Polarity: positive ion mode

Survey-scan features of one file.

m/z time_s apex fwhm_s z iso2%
156.965 249 8.1e0 5 - -
159.102 249 2.6e1 3 - -
141.053 249 8.1e0 3 - -
1130.292 250 4.1e1 3 - -
1151.277 250 2.5e1 2 - -
592.104 251 6.0e1 3 2 -
593.111 251 3.9e1 3 - -
591.605 251 3.0e1 4 - -
569.023 251 2.0e1 5 - -
571.498 251 9.1e0 2 - -
587.129 251 5.9e1 4 1 -
665.082 251 3.5e1 3 - -
310.031 251 2.7e1 5 - -
569.147 251 2.4e1 3 - -
666.063 251 9.4e0 5 - -
128.954 252 3.6e1 5 - -
708.036 252 8.1e0 5 - -
114.972 253 8.1e0 8 - -
143.959 253 7.1e0 4 - -
112.957 253 1.3e1 9 - -
581.116 254 1.1e1 5 - -
158.001 254 3.6e1 8 - -
610.241 255 2.0e1 4 - -
115.967 255 1.1e1 8 - -
110.021 255 1.1e1 6 - -
102.014 256 1.2e1 6 - -
141.957 256 3.8e1 5 - -
186.955 256 2.5e1 3 - -
102.090 256 1.0e1 9 - -
158.003 257 2.6e1 3 - -
1213.285 257 3.7e1 3 - -
529.038 258 3.8e1 6 - -
690.079 258 1.5e1 4 - -
595.727 258 3.8e1 2 - -
1211.279 258 3.6e1 3 - -
1838.358 258 2.8e1 2 - -
533.151 258 1.1e1 3 - -
169.981 258 9.2e0 7 - -
326.051 258 8.1e0 6 - -
619.109 259 2.7e1 4 - -
435.115 259 1.8e1 2 - -
325.045 259 1.6e1 3 - -
666.210 260 2.1e1 4 - -
694.078 260 1.3e1 3 - -
112.950 260 1.0e1 5 - -
565.154 260 5.0e1 3 - -
102.014 260 1.3e1 3 - -
111.019 261 3.8e1 6 - -
141.960 261 4.6e1 37 - -
157.998 261 2.5e1 3 - -
110.017 261 1.3e1 5 - -
100.508 262 7.9e0 6 - -
158.003 263 3.4e1 5 - -
186.958 263 2.6e1 5 - -
609.285 263 9.0e0 3 - -
811.110 264 4.4e1 3 - -
197.082 264 4.4e1 2 - -
105.033 264 3.7e1 3 - -
516.009 264 9.8e0 4 - -
179.071 264 5.8e1 4 - -
756.184 264 5.3e1 4 - -
113.966 264 5.0e1 5 - -
406.062 264 3.2e1 3 - -
391.269 265 9.1e0 4 - -
819.190 265 5.7e1 4 - -
840.100 265 3.9e1 4 - -
647.150 266 5.6e1 4 - -
1302.240 266 5.2e1 3 - -
801.177 266 3.6e1 2 - -
1304.228 266 2.8e1 3 - -
843.115 266 1.9e1 4 - -
102.013 266 1.3e1 4 - -
803.193 266 1.5e1 5 - -
111.986 266 1.1e1 8 - -
421.064 267 1.4e1 4 - -
623.129 267 1.1e1 5 - -
117.933 267 8.1e0 5 - -
339.067 268 2.1e1 7 - -
804.750 268 1.1e1 3 - -
186.953 268 3.0e1 5 - -
100.512 268 1.0e1 3 - -
111.981 269 1.5e1 16 - -
114.969 269 1.3e1 4 - -
158.004 270 3.2e1 5 - -
737.405 270 1.7e1 4 - -
112.956 270 1.3e1 2 - -
128.951 270 4.4e1 19 - -
127.041 270 9.6e0 4 - -
536.227 271 1.6e1 4 - -
139.989 271 8.1e0 4 - -
186.959 271 3.1e1 4 - -
111.984 271 2.4e1 4 - -
802.198 271 2.1e1 3 - -
596.163 272 5.1e1 10 - -
715.124 273 2.9e1 3 - -
154.995 273 1.1e1 4 - -
279.170 273 3.3e1 5 - -
611.164 276 1.5e1 3 - -
577.139 276 2.7e1 5 - -
145.930 276 1.0e1 6 - -
156.972 277 1.1e1 5 - -
111.018 277 3.9e1 26 - -
788.197 277 1.6e1 5 - -
141.958 278 4.5e1 9 - -
347.170 278 5.2e1 3 - -
163.134 278 2.8e1 3 - -
625.167 279 3.4e1 5 - -
342.143 280 3.1e1 3 - -
468.231 280 2.1e1 3 - -
609.181 280 3.0e1 5 - -
137.056 280 2.7e1 3 - -
158.003 280 2.3e1 8 - -
611.153 280 1.2e1 3 - -
560.155 280 7.1e0 4 - -
759.192 281 2.2e1 4 - -
595.158 281 5.6e1 17 - -
141.960 282 3.8e1 12 - -
102.091 282 1.4e1 7 - -
102.013 284 2.2e1 2 - -
316.041 284 1.3e1 6 - -
110.018 284 1.3e1 8 - -
655.169 286 4.2e1 3 - -
111.980 286 2.1e1 10 - -
145.931 286 1.3e1 7 - -
156.970 288 1.0e1 4 - -
130.967 289 5.4e1 48 - -
100.508 289 1.0e1 6 - -
111.984 290 2.0e1 3 - -
158.003 291 2.7e1 6 - -
429.081 291 1.0e1 4 - -
102.089 291 8.1e0 6 - -
678.085 291 2.8e1 4 - -
102.012 291 1.4e1 14 - -
944.116 291 1.1e1 2 - -
855.138 292 5.6e1 4 - -
854.120 292 5.4e1 3 - -
147.043 292 3.8e1 3 - -
110.020 292 1.8e1 8 - -
1624.337 292 1.7e1 4 - -
814.159 292 1.4e1 5 - -
771.685 292 1.4e1 5 - -
797.660 293 3.3e1 3 - -
1511.400 293 2.9e1 2 - -
1594.347 293 2.8e1 4 - -
796.138 293 2.1e1 5 - -
812.660 293 1.7e1 3 - -
793.186 293 5.9e1 3 - -
1595.327 293 3.7e1 5 - -
798.145 293 3.6e1 3 - -
827.134 293 3.4e1 4 - -
783.172 293 2.4e1 4 - -
782.652 293 2.2e1 3 - -
177.054 294 5.4e1 6 - -
649.066 294 3.9e1 4 - -
158.006 294 2.1e1 3 - -
413.064 294 4.1e1 4 - -
414.062 294 1.9e1 5 - -
169.973 294 8.0e0 6 - -
625.179 295 3.0e1 4 - -
130.009 296 1.6e1 10 - -
182.986 296 9.1e0 5 - -
128.952 296 5.1e1 25 - -
301.074 296 4.5e1 5 - -
433.089 297 1.3e1 4 - -
115.963 298 9.6e0 4 - -
112.947 298 8.0e0 4 - -
579.161 298 4.3e1 4 - -
186.956 298 3.8e1 11 - -
100.506 298 1.3e1 2 - -
114.968 298 1.1e1 5 - -
111.516 298 8.1e0 7 - -
139.988 298 8.1e0 12 - -
596.162 299 1.9e1 4 - -
143.955 299 8.1e0 7 - -
130.969 300 5.1e1 10 - -
145.929 300 1.5e1 4 - -
700.180 300 2.8e1 3 - -
624.257 301 2.5e1 6 - -
672.182 301 1.9e1 4 - -
594.262 301 3.8e1 14 - -
158.002 302 3.0e1 10 - -
624.275 302 2.2e1 4 - -
171.991 302 9.1e0 9 - -
339.072 302 8.1e0 4 - -
113.965 302 5.6e1 6 - -
111.018 302 4.6e1 8 - -
701.178 303 2.0e1 3 - -
638.173 303 1.9e1 3 - -
493.133 303 2.0e1 2 - -
115.967 303 1.8e1 7 - -
596.158 303 1.3e1 5 - -
331.080 304 1.9e1 5 - -
141.959 306 5.2e1 20 - -
130.013 306 1.9e1 4 - -
102.090 306 1.0e1 6 - -
509.125 306 3.3e1 4 - -
100.510 307 1.0e1 6 - -
112.015 307 2.2e1 10 - -
479.116 307 1.1e1 4 - -
103.040 307 1.1e1 3 - -
